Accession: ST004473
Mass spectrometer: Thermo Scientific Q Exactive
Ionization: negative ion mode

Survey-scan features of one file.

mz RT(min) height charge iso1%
234.048 7.17 1.1e6 - -
182.930 7.17 7.3e5 1 11
96.970 7.17 6.9e5 - -
136.892 7.17 6.9e5 - -
218.034 7.17 5.3e5 - -
164.035 7.17 5.0e5 - -
134.047 7.17 4.6e5 1 10
155.911 7.17 4.5e5 - -
255.233 7.19 2.7e6 - -
208.935 7.19 8.6e5 - -
136.052 7.19 5.7e5 - -
126.905 7.19 4.7e5 - -
209.949 7.19 4.4e5 1 13
281.249 7.19 4.3e5 - -
105.038 7.22 6.7e5 - -
183.061 7.24 7.3e5 - -
118.041 7.27 8.6e5 - -
115.076 7.29 6.6e5 - -
157.123 7.29 5.8e5 - -
143.108 7.39 6.5e5 - -
179.038 7.48 4.4e5 - -
155.002 7.51 2.0e6 - -
103.040 7.77 4.1e6 1 5
112.052 7.87 5.1e5 - -
99.006 7.90 5.5e5 - -
218.103 8.31 4.1e7 1 10
281.099 8.31 2.5e6 1 8
437.214 8.31 1.4e6 1 17
254.080 8.31 8.0e5 1 9
146.082 8.31 8.0e5 1 7
300.107 8.31 5.5e5 1 10
144.103 8.36 4.5e5 1 7
285.086 8.65 4.3e5 1 14
203.083 8.69 1.7e7 1 12
146.966 8.69 1.3e6 - -
116.051 8.69 1.1e6 1 8
83.025 8.69 5.2e5 - -
164.072 8.72 1.8e8 1 10
147.045 8.72 7.6e6 1 10
190.037 8.72 7.3e5 1 8
204.064 8.72 4.8e5 1 11
351.133 8.74 7.4e5 1 19
123.902 8.74 7.3e5 - -
165.069 8.74 6.5e5 1 11
340.034 8.74 5.6e5 1 16
246.075 8.76 2.4e6 1 12
164.005 8.76 2.3e6 1 8
132.868 8.76 5.4e5 - -
156.991 8.93 4.9e5 - -
141.017 8.95 1.2e7 1 4
201.026 8.98 1.1e6 1 6
130.135 9.05 2.9e6 1 13
121.030 9.05 2.1e6 1 9
130.041 9.07 3.0e6 1 2
226.075 9.07 5.6e5 - -
130.134 9.09 6.1e6 1 6
119.017 9.09 2.0e6 - -
212.091 9.12 4.0e6 1 9
131.084 9.12 1.6e6 1 9
130.087 9.14 4.5e8 1 7
283.164 9.14 1.6e6 1 13
155.002 9.14 1.4e6 - -
226.075 9.14 8.5e5 1 7
261.182 9.14 7.2e5 1 13
306.050 9.14 6.6e5 1 11
377.123 9.14 4.5e5 1 13
170.080 9.16 6.4e5 1 8
121.030 9.19 2.0e6 - -
83.025 9.35 5.5e5 - -
99.006 9.45 6.4e5 - -
128.036 9.61 1.7e6 1 5
116.929 9.61 5.8e5 - -
170.080 9.61 5.6e5 1 8
130.087 9.63 4.2e8 1 7
212.091 9.63 3.8e6 1 8
131.084 9.63 1.3e6 1 9
283.164 9.63 1.3e6 1 15
226.075 9.63 7.9e5 1 6
261.182 9.63 5.1e5 1 17
119.017 9.66 1.8e6 - -
306.050 9.66 4.7e5 1 11
130.040 9.70 4.2e6 1 7
121.030 9.70 2.0e6 - -
130.135 9.75 3.9e6 - -
130.041 9.80 1.7e6 - -
156.991 9.89 4.7e5 - -
75.009 9.92 6.2e5 1 3
230.047 9.94 6.6e5 1 7
148.044 9.96 1.6e7 1 6
141.017 9.99 1.2e7 - -
217.003 10.11 2.9e6 1 6
201.026 10.11 1.3e6 1 6
142.020 10.11 5.3e5 - -
174.992 10.13 6.9e5 1 5
298.161 10.20 1.7e6 1 5
196.062 10.23 3.3e6 1 9
199.969 10.23 1.5e6 1 3
165.019 10.25 2.3e6 1 8
99.006 10.25 1.0e6 - -
187.098 10.25 4.8e5 1 8
316.117 10.25 4.6e5 - -
116.929 10.27 2.1e6 - -
265.083 10.27 1.4e6 1 11
194.906 10.27 8.6e5 - -
149.047 10.27 4.6e5 - -
134.895 10.30 6.1e5 - -
284.145 10.30 4.8e5 1 5
146.966 10.44 1.3e6 - -
124.007 10.46 7.3e5 - -
400.112 10.46 5.6e5 1 17
180.067 10.49 9.2e7 1 10
383.123 10.49 3.4e6 1 19
262.070 10.49 1.8e6 1 10
202.049 10.49 1.8e6 - -
119.050 10.49 1.6e6 1 9
163.040 10.49 1.5e6 1 10
265.044 10.49 1.1e6 1 9
93.035 10.49 9.6e5 1 7
361.141 10.49 6.2e5 1 16
405.105 10.49 5.0e5 1 21
179.990 10.54 9.7e5 1 6
357.110 10.77 1.9e6 1 16
156.064 10.87 5.0e5 - -
116.072 10.89 2.2e8 1 0
117.075 10.89 1.3e7 1 2
94.981 10.89 4.3e6 - -
198.075 10.89 1.4e6 1 8
123.902 10.89 4.8e5 - -
116.033 10.94 5.9e5 - -
116.032 11.01 1.5e6 - -
83.025 11.08 5.6e5 - -
285.002 11.39 6.4e5 1 10
91.031 11.46 1.0e6 - -
248.072 11.48 7.7e6 - -
247.069 11.48 6.4e5 - -
92.006 11.48 5.0e5 - -
267.080 11.53 7.0e5 - -
73.029 11.53 4.7e5 - -
302.156 11.55 5.2e5 1 11
184.995 11.58 1.8e6 - -
220.050 11.60 1.1e6 - -
366.151 11.60 9.3e5 1 12
327.101 11.60 9.0e5 - -
87.027 11.60 6.8e5 - -
73.029 11.60 5.6e5 1 9
221.053 11.62 1.3e7 1 0
245.221 11.62 8.4e5 - -
74.044 11.62 5.7e5 - -
76.039 11.62 4.5e5 - -
118.082 11.62 4.3e5 - -
371.160 11.64 2.9e7 1 0
73.020 11.64 1.2e6 - -
231.082 11.64 1.2e6 - -
117.019 11.64 6.7e5 1 7
393.142 11.64 4.3e5 - -
185.076 11.67 1.8e8 1 0
245.097 11.67 7.7e7 1 0
92.034 11.67 4.5e7 - -
74.024 11.67 3.2e7 1 0
118.041 11.67 2.8e7 1 0
123.048 11.67 2.0e7 - -
184.073 11.67 1.5e7 - -
244.094 11.67 6.1e6 - -
136.052 11.67 5.1e6 - -
370.157 11.67 4.5e6 - -
565.230 11.67 2.3e6 - -
100.031 11.67 2.1e6 - -
91.031 11.67 1.8e6 - -
166.062 11.67 1.7e6 - -
246.101 11.67 1.6e6 - -
183.070 11.67 1.2e6 - -
131.045 11.67 1.2e6 - -
143.024 11.67 8.6e5 - -
103.022 11.67 4.5e5 - -
379.146 11.69 3.1e7 1 1
167.066 11.69 2.1e7 1 0
105.038 11.69 1.5e7 1 2
149.055 11.69 1.2e7 - -
378.149 11.69 7.2e6 - -
154.062 11.69 3.9e6 - -
89.043 11.69 3.6e6 1 2
90.019 11.69 3.4e6 - -
117.038 11.69 2.0e6 - -
75.000 11.69 2.0e6 - -
122.045 11.69 1.2e6 - -
377.146 11.69 1.1e6 - -
148.052 11.69 1.1e6 - -
87.027 11.69 9.4e5 - -
431.181 11.69 9.2e5 1 3
104.035 11.69 8.4e5 - -
184.996 11.71 2.3e6 - -
92.063 11.71 7.0e5 - -
378.143 11.74 5.1e6 - -
117.019 11.74 1.2e6 1 4
89.024 11.76 1.8e6 - -
381.150 11.76 6.9e5 - -
244.974 11.76 6.8e5 - -
74.003 11.76 6.0e5 - -
118.000 11.76 4.4e5 - -
227.087 11.85 6.1e5 - -
